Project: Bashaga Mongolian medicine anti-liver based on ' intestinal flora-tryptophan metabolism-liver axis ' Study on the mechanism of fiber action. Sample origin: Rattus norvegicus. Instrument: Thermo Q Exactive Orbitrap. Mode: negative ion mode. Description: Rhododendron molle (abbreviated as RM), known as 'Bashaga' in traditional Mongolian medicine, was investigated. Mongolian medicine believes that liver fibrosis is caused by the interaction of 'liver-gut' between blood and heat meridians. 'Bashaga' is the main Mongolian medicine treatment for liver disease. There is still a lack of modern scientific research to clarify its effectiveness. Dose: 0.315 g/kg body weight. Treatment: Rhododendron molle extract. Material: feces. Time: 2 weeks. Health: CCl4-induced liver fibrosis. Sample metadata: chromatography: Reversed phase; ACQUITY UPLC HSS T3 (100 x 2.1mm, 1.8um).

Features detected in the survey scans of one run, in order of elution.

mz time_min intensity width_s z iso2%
325.1292 3.52 1.1e5 12 - -
254.0126 3.52 9.0e4 8 - -
337.0958 3.52 8.9e4 38 - -
286.1378 3.52 8.8e4 14 - -
216.0126 3.52 8.7e4 73 - -
359.1712 3.52 8.6e4 21 - -
421.2443 3.52 8.3e4 10 - -
459.1310 3.52 7.8e4 6 - -
180.0116 3.52 7.7e4 8 - -
362.1455 3.52 7.6e4 23 - -
319.1300 3.52 7.4e4 10 - -
424.1248 3.55 5.1e5 8 1 -
231.1233 3.55 4.4e5 25 - -
197.8071 3.55 4.3e5 14 - -
307.1219 3.55 4.1e5 10 - -
195.8101 3.55 3.5e5 10 - -
275.1499 3.55 3.3e5 8 - -
333.1917 3.55 2.9e5 21 - -
319.2124 3.55 2.8e5 23 - -
203.1281 3.55 2.2e5 14 - -
199.8042 3.55 2.1e5 8 - -
424.2190 3.55 1.9e5 17 - -
153.8675 3.55 1.5e5 8 - -
155.8645 3.55 1.2e5 10 - -
481.1720 3.55 8.8e4 8 - -
160.0241 3.55 4.9e4 21 - -
276.0852 3.58 2.1e5 12 - -
196.0066 3.58 1.9e5 10 - -
254.1032 3.58 1.7e5 12 - -
151.0390 3.58 8.8e4 32 - -
187.9409 3.58 6.1e4 10 - -
307.0855 3.62 5.3e5 17 - -
253.0713 3.62 4.9e5 15 - -
369.1125 3.62 3.3e5 9 - -
172.0969 3.62 3.0e5 9 - -
349.1322 3.62 2.9e5 34 - -
190.0501 3.62 2.7e5 10 - -
137.0232 3.62 1.8e5 21 - -
949.6686 3.66 5.6e5 12 1 -
286.1739 3.66 4.7e5 11 - -
435.1664 3.66 3.7e5 12 - -
966.6582 3.66 2.9e5 10 - -
209.0804 3.66 2.9e5 23 - -
591.3180 3.66 2.8e5 9 - -
407.2650 3.66 2.3e5 19 - -
401.1248 3.66 2.2e5 13 - -
393.2860 3.66 2.0e5 12 - -
423.2963 3.66 1.9e5 12 - -
250.1082 3.66 1.9e5 9 - -
439.2914 3.66 1.7e5 9 - -
417.1190 3.69 4.5e5 11 - -
450.2970 3.69 4.2e5 11 - -
257.1392 3.69 4.2e5 23 - -
391.1402 3.69 4.0e5 17 - -
471.2420 3.69 3.0e5 15 - -
403.1405 3.69 3.0e5 25 - -
211.0969 3.69 2.9e5 13 - -
453.2971 3.69 2.5e5 9 - -
304.1223 3.69 2.0e5 11 - -
303.1810 3.69 1.9e5 17 - -
431.1345 3.69 1.6e5 23 - -
373.0940 3.69 1.5e5 13 - -
471.1688 3.69 1.5e5 11 - -
435.1296 3.69 1.4e5 11 - -
429.1948 3.69 1.4e5 11 - -
417.2490 3.69 1.3e5 19 - -
443.1370 3.69 1.2e5 19 - -
563.2881 3.69 1.1e5 9 - -
383.0769 3.73 5.7e5 8 - -
269.1393 3.73 5.4e5 25 - -
419.2107 3.73 5.4e5 15 - -
421.1524 3.73 4.7e5 17 - -
357.1916 3.73 4.7e5 30 - -
313.1655 3.73 4.6e5 34 - -
297.1340 3.73 4.4e5 21 - -
285.1340 3.73 4.3e5 21 - -
309.1012 3.73 4.2e5 13 - -
263.0958 3.73 4.1e5 15 - -
299.1496 3.73 4.0e5 25 - -
375.1085 3.73 3.9e5 15 - -
305.1169 3.73 3.8e5 13 - -
353.1272 3.73 3.8e5 13 - -
347.2073 3.73 2.9e5 13 - -
449.1840 3.73 2.8e5 25 - -
239.1284 3.73 2.8e5 13 - -
447.1686 3.73 2.7e5 26 - -
255.1236 3.73 2.7e5 25 - -
667.2871 3.73 2.5e5 11 - -
207.0114 3.73 2.5e5 9 - -
513.3068 3.73 2.4e5 11 - -
273.1343 3.73 2.4e5 11 - -
375.2023 3.73 2.4e5 13 - -
579.1508 3.73 2.3e5 11 - -
383.2437 3.73 2.3e5 13 - -
454.2657 3.73 2.1e5 15 1 -
519.3794 3.73 2.1e5 19 - -
437.3016 3.73 2.1e5 17 - -
511.2906 3.73 2.0e5 15 - -
227.0919 3.73 2.0e5 29 - -
473.1847 3.73 2.0e5 34 - -
499.1982 3.73 1.9e5 25 - -
465.1791 3.73 1.7e5 28 - -
371.1707 3.73 1.7e5 21 - -
435.2596 3.73 1.6e5 21 - -
617.2988 3.73 1.4e5 30 - -
171.1016 3.73 1.4e5 13 - -
429.2121 3.73 1.3e5 11 - -
353.1604 3.73 1.2e5 47 - -
389.1815 3.73 9.1e4 15 - -
283.1185 3.76 5.3e5 15 - -
229.1076 3.76 4.5e5 13 - -
311.1499 3.76 4.3e5 17 - -
439.2694 3.76 3.7e5 26 - -
507.1864 3.76 3.7e5 8 - -
299.0957 3.76 3.6e5 10 - -
381.1585 3.76 3.6e5 19 - -
247.1547 3.76 3.2e5 13 - -
337.1323 3.76 2.8e5 17 - -
345.1917 3.76 2.6e5 21 - -
613.1919 3.76 2.5e5 15 - -
335.1169 3.76 2.5e5 28 - -
571.2549 3.76 2.5e5 13 - -
295.1183 3.76 2.1e5 23 - -
599.1762 3.76 2.0e5 8 - -
267.0905 3.76 2.0e5 23 - -
489.2701 3.76 1.9e5 15 - -
417.2122 3.76 1.8e5 15 - -
493.2797 3.76 1.8e5 15 - -
283.0853 3.76 1.8e5 11 - -
523.2908 3.76 1.8e5 30 - -
467.1950 3.76 1.7e5 25 - -
261.0800 3.76 1.7e5 13 - -
589.3036 3.76 1.7e5 11 - -
555.3167 3.76 1.7e5 25 - -
397.1863 3.76 1.6e5 28 - -
489.1794 3.76 1.5e5 11 - -
231.1596 3.76 1.5e5 19 - -
543.3173 3.76 1.4e5 17 - -
455.1394 3.76 1.3e5 9 - -
585.2727 3.76 1.1e5 11 - -
497.3118 3.80 5.5e5 25 1 -
429.0278 3.80 5.3e5 8 - -
241.1440 3.80 5.2e5 15 - -
321.1818 3.80 5.2e5 8 - -
477.1764 3.80 4.7e5 8 - -
351.0846 3.80 4.4e5 8 - -
127.0752 3.80 4.4e5 8 - -
405.2492 3.80 4.3e5 25 1 -
495.2959 3.80 4.3e5 26 1 -
351.1115 3.80 3.8e5 17 - -
615.2071 3.80 3.7e5 10 - -
333.1376 3.80 3.5e5 19 - -
361.0931 3.80 3.5e5 21 - -
553.3381 3.80 3.0e5 49 - -
327.1810 3.80 3.0e5 32 - -
633.2441 3.80 2.9e5 11 - -
437.2208 3.80 2.8e5 21 - -
197.0810 3.80 2.5e5 15 - -
430.2805 3.80 2.4e5 8 - -
559.2576 3.80 2.1e5 15 - -
249.0800 3.80 2.1e5 17 - -
327.0904 3.80 2.0e5 42 - -
406.2084 3.80 1.9e5 19 - -
377.1619 3.80 1.9e5 19 - -
263.1287 3.80 1.8e5 13 - -
327.1447 3.80 1.8e5 38 - -
425.2181 3.80 1.7e5 38 - -
185.0810 3.80 1.6e5 13 - -
435.2386 3.80 1.4e5 66 - -
379.1426 3.80 1.4e5 36 - -
313.1081 3.83 5.4e5 8 - -
315.1811 3.83 5.4e5 28 - -
341.1966 3.83 5.3e5 36 - -
167.0339 3.83 5.2e5 8 - -
433.1897 3.83 4.3e5 32 - -
297.1704 3.83 3.5e5 36 - -
261.1129 3.83 3.3e5 15 - -
135.0440 3.83 3.2e5 17 - -
619.2778 3.83 2.8e5 8 - -
551.3227 3.83 2.6e5 30 - -
289.1113 3.83 2.1e5 21 - -
343.1760 3.83 2.0e5 32 - -
397.2227 3.83 2.0e5 41 - -
331.0848 3.83 1.7e5 17 - -
412.2423 3.83 1.7e5 21 - -
535.2906 3.83 1.4e5 36 - -
289.2018 3.83 1.3e5 17 - -
615.2829 3.83 1.2e5 17 - -
599.2886 3.83 1.2e5 45 - -
483.2603 3.83 1.1e5 23 - -
433.1501 3.87 5.7e5 8 - -
186.1126 3.87 5.7e5 8 - -
385.0928 3.87 5.6e5 11 1 -
631.2388 3.87 5.2e5 11 - -
525.3068 3.87 5.2e5 28 1 -
163.0389 3.87 4.7e5 11 - -
429.1581 3.87 3.9e5 28 - -
489.0486 3.87 3.7e5 8 - -
391.1035 3.87 3.0e5 13 - -
267.1235 3.87 2.8e5 17 - -
452.1196 3.87 2.8e5 13 - -
489.2515 3.87 2.6e5 17 - -
575.2877 3.87 2.6e5 15 - -
541.3382 3.87 2.5e5 34 - -
499.3273 3.87 2.4e5 30 - -
557.2781 3.87 2.4e5 34 - -
553.3015 3.87 2.1e5 25 - -
369.1916 3.87 2.0e5 32 - -
264.1240 3.87 2.0e5 13 - -
401.1632 3.87 1.8e5 28 - -
323.1511 3.87 1.7e5 11 - -
371.1155 3.87 1.5e5 17 - -
385.2230 3.90 5.7e5 38 1 -
472.2445 3.90 5.7e5 8 - -
881.3963 3.90 5.2e5 11 1 -
299.1861 3.90 4.9e5 26 - -
420.2139 3.90 4.5e5 15 - -
409.2227 3.90 4.3e5 34 - -
293.1065 3.90 4.0e5 15 - -
493.2998 3.90 3.9e5 8 - -
265.1442 3.90 3.8e5 23 - -
501.2166 3.90 3.6e5 26 - -
337.1656 3.90 3.2e5 21 - -
237.0761 3.90 2.9e5 8 - -
567.3528 3.90 2.9e5 28 - -
527.2674 3.90 2.9e5 32 - -
279.0906 3.90 2.7e5 11 - -
425.1851 3.90 2.7e5 26 - -
360.0724 3.90 2.1e5 9 - -
259.1812 3.90 1.8e5 17 - -
367.1757 3.90 1.7e5 23 - -
569.3331 3.90 1.7e5 21 - -
375.2385 3.90 1.7e5 11 - -
455.1739 3.90 1.6e5 34 - -
421.1870 3.90 1.5e5 8 - -
401.2177 3.94 5.1e5 38 1 -
512.2678 3.94 5.1e5 6 - -
411.2385 3.94 4.9e5 38 - -
515.3136 3.94 3.8e5 15 - -
629.2235 3.94 3.4e5 13 - -
373.1865 3.94 3.1e5 26 - -
378.1193 3.94 3.0e5 8 - -
537.3069 3.94 2.9e5 28 - -
399.2022 3.94 2.4e5 34 - -
355.1759 3.94 2.4e5 36 - -
435.2052 3.94 2.2e5 34 - -
395.2077 3.94 1.7e5 41 - -
407.2074 3.94 1.7e5 32 - -
253.1441 3.94 1.7e5 21 - -
355.2488 3.94 1.7e5 15 - -
557.2407 3.94 1.6e5 15 - -
321.1372 3.94 1.5e5 13 - -
561.2730 3.94 1.5e5 38 - -
573.2734 3.94 1.4e5 30 - -
465.2490 3.94 1.4e5 36 - -
341.1601 3.94 1.4e5 32 - -
571.2930 3.94 1.4e5 43 - -
413.2174 3.94 1.3e5 36 - -
235.0641 3.97 5.8e5 11 - -
445.2260 3.97 4.8e5 9 - -
581.1660 3.97 4.5e5 11 1 -
279.1234 3.97 4.3e5 17 - -
637.2757 3.97 4.3e5 15 1 -
267.1600 3.97 4.3e5 23 - -
885.4275 3.97 4.2e5 9 - -
687.2691 3.97 4.2e5 9 - -
539.3222 3.97 4.1e5 41 1 -
437.2538 3.97 3.5e5 32 - -
507.2961 3.97 3.5e5 36 - -
529.2833 3.97 2.7e5 28 - -
827.3114 3.97 2.6e5 9 - -
225.0761 3.97 2.6e5 9 - -
417.1951 3.97 2.5e5 43 - -
483.2368 3.97 2.5e5 9 - -
714.2868 3.97 2.4e5 11 - -
482.2601 3.97 2.4e5 9 - -
483.2055 3.97 2.3e5 36 - -
948.4235 3.97 2.1e5 9 - -
505.2807 3.97 2.1e5 45 - -
431.2284 3.97 2.1e5 30 - -
368.2158 3.97 2.1e5 15 - -
333.0986 3.97 2.0e5 9 - -
377.2911 3.97 2.0e5 9 - -
603.3200 3.97 1.9e5 36 - -
203.1282 3.97 1.9e5 13 - -
360.1172 3.97 1.9e5 15 - -
601.3044 3.97 1.9e5 45 - -
450.2344 3.97 1.8e5 30 - -
452.2497 3.97 1.7e5 25 - -
433.2438 3.97 1.6e5 26 - -
337.2020 3.97 1.3e5 28 - -
542.2964 3.97 1.2e5 17 - -
431.1736 4.01 5.2e5 43 - -
339.1809 4.01 5.1e5 19 1 -
430.2264 4.01 4.0e5 15 - -
155.1066 4.01 3.6e5 9 - -
277.1076 4.01 3.5e5 15 - -
569.2023 4.01 2.9e5 13 - -
301.1445 4.01 2.4e5 13 - -
549.3066 4.01 2.0e5 34 - -
371.2071 4.01 1.7e5 38 - -
365.1630 4.01 1.6e5 30 - -
605.2980 4.01 1.5e5 9 - -
553.3734 4.01 1.1e5 24 - -
509.3116 4.05 5.6e5 38 1 -
541.2450 4.05 4.9e5 11 - -
385.1323 4.05 4.3e5 13 - -
443.3122 4.05 4.3e5 9 - -
505.3173 4.05 4.3e5 19 - -
627.2072 4.05 3.8e5 9 - -
661.2498 4.05 3.5e5 9 - -
451.2002 4.05 2.6e5 32 - -
329.1966 4.05 2.0e5 43 - -
447.2053 4.05 2.0e5 23 - -
325.1655 4.05 1.9e5 30 - -
197.0444 4.05 1.8e5 15 - -
568.2653 4.05 1.7e5 15 - -
555.2634 4.05 1.7e5 41 - -
559.2936 4.05 1.4e5 45 - -
547.2931 4.05 1.4e5 19 - -
373.1304 4.05 1.4e5 38 - -
399.2381 4.05 1.2e5 17 - -
271.0645 4.05 1.1e5 11 - -
615.2444 4.08 5.1e5 17 1 -
631.2756 4.08 4.3e5 9 - -
309.1341 4.08 4.1e5 13 - -
353.2329 4.08 4.1e5 19 - -
363.2379 4.08 3.5e5 13 - -
635.2601 4.08 3.0e5 13 - -
343.1199 4.08 2.9e5 15 - -
459.2409 4.08 2.9e5 11 - -
597.1971 4.08 2.7e5 13 - -
569.2787 4.08 2.5e5 32 - -
498.2829 4.08 2.5e5 15 - -
457.1901 4.08 2.2e5 17 - -
393.2643 4.08 2.1e5 26 - -
413.2548 4.08 2.0e5 32 - -
459.2053 4.08 2.0e5 17 - -
944.3915 4.08 1.7e5 17 - -
514.3128 4.08 1.6e5 9 - -
632.2417 4.08 1.6e5 11 - -
544.3128 4.08 1.6e5 30 - -
438.2705 4.08 1.6e5 19 - -
419.3123 4.08 1.5e5 15 - -
524.3303 4.08 1.4e5 43 - -
423.2403 4.08 1.2e5 19 - -
561.3087 4.08 1.1e5 13 - -
371.1524 4.08 1.0e5 11 - -
283.0609 4.12 4.6e5 9 - -
440.2749 4.12 4.3e5 7 - -
377.2806 4.12 4.0e5 9 - -
409.2591 4.12 3.7e5 13 - -
183.1017 4.12 2.9e5 11 - -
255.1597 4.12 2.6e5 15 - -
601.2660 4.12 2.3e5 9 - -
443.1737 4.12 2.1e5 21 - -
531.2972 4.12 2.1e5 52 - -
811.3166 4.12 1.7e5 11 - -
484.2551 4.12 1.7e5 39 - -
467.2107 4.12 1.6e5 21 - -
567.1865 4.12 1.6e5 19 - -
503.2314 4.12 1.5e5 19 - -
380.2521 4.12 1.4e5 17 - -
200.1284 4.15 5.6e5 9 - -
535.3275 4.15 4.7e5 28 1 -
607.3131 4.15 4.3e5 11 - -
369.2279 4.15 3.9e5 69 - -
401.2539 4.15 3.4e5 13 - -
521.3116 4.15 3.3e5 60 - -
295.1547 4.15 2.4e5 41 - -
407.2440 4.15 2.3e5 15 - -
585.3091 4.15 2.2e5 52 - -
648.2291 4.15 1.6e5 11 - -
565.3377 4.15 1.4e5 21 - -
587.3244 4.15 1.4e5 43 - -
373.2228 4.15 1.2e5 47 - -
415.2335 4.15 1.1e5 34 - -
503.2652 4.15 9.7e4 9 - -
537.2520 4.15 8.9e4 13 - -
643.2387 4.19 5.5e5 11 1 -
567.2627 4.19 4.6e5 21 - -
285.0765 4.19 3.4e5 9 - -
393.2280 4.19 3.4e5 43 - -
555.2984 4.19 3.1e5 13 - -
419.1713 4.19 3.1e5 13 - -
239.0920 4.19 2.9e5 17 - -
269.1755 4.19 2.5e5 19 - -
839.3111 4.19 2.2e5 15 - -
288.0510 4.19 2.1e5 9 - -
597.2734 4.19 1.8e5 21 - -
406.1144 4.19 1.5e5 11 - -
136.8617 4.19 1.4e5 26 - -
469.2626 4.19 1.3e5 30 - -
494.3201 4.19 1.3e5 60 - -
335.1862 4.19 1.1e5 32 - -
403.1890 4.19 1.1e5 13 - -
391.2127 4.19 1.0e5 47 - -
373.1684 4.19 8.1e4 11 - -
676.2231 4.22 3.1e5 9 - -
316.1348 4.22 2.9e5 17 - -
